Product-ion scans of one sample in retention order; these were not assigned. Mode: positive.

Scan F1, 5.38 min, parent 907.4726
67.9399	5
343.9656	7
387.2648	7
510.2594	7
617.2962	8
730.3999	15
843.4738	100
889.4318	9
907.4763	67

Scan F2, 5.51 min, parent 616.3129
82.9029	4
82.9135	5
246.2216	9
264.2322	9
276.2322	9
354.0209	5
396.2533	42
414.2636	44
432.2736	25
447.4387	6
562.2789	7
580.2864	18
598.3002	100
616.3116	55

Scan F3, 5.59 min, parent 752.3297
264.2317	19
276.2322	22
280.2269	16
282.2444	13
292.2265	33
396.2515	8
414.2635	29
432.2741	63
546.2861	13
564.2946	14
582.3098	11
716.3057	8
734.3144	15
752.3261	100

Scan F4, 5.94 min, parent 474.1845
82.9089	5
85.0512	4
189.1027	5
229.0747	65
247.0849	40
326.3088	5
333.1730	12
351.1857	29
369.1951	61
387.2052	49
433.1575	30
438.2733	6
451.1667	100
474.1882	6

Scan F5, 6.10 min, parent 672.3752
262.0657	5
264.1021	6
264.2309	11
264.9657	6
276.1065	6
276.2317	24
335.0912	6
395.6700	7
430.2552	7
432.2766	7
562.2789	12
580.2897	31
598.2993	100
672.3750	92

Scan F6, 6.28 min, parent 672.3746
139.0396	3
264.2330	6
276.2316	12
282.2418	7
294.2413	6
402.2628	6
408.0264	4
420.2738	8
430.2586	9
504.5969	3
562.2817	10
580.2899	25
598.3010	100
672.3740	42

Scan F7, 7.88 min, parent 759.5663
86.0969	3
184.0733	100
185.0768	23
186.0779	12
759.5706	3

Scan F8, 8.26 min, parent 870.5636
459.2178	3
460.2253	2
492.2534	2
519.2388	11
520.2465	7
531.2388	10
533.2542	6
548.2778	5
560.2404	2
591.2596	14
592.2660	29
593.2755	5
838.5367	2
870.5629	100

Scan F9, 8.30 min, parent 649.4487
59.0499	3
131.1066	5
177.0883	90
193.1196	37
207.0988	51
223.1301	100
251.1251	2
253.1405	61
269.1719	8
283.1514	4
299.1824	9
369.2242	5

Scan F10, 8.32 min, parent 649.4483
59.0499	3
131.1066	5
177.0882	95
193.1197	36
207.0988	55
223.1300	100
251.1251	3
253.1405	63
269.1717	9
283.1508	4
297.1679	2
299.1824	9
369.2235	4

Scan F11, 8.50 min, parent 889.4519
62.9343	5
277.9930	6
308.9468	7
314.9589	9
335.1666	100
336.6764	11
353.1757	9
376.1969	7
436.7102	8
465.1661	8
471.1590	47
575.5016	28
581.8885	8
611.4102	7

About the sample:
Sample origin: Neptunia lutea
Mass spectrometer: Orbitrap Fusion
Sample: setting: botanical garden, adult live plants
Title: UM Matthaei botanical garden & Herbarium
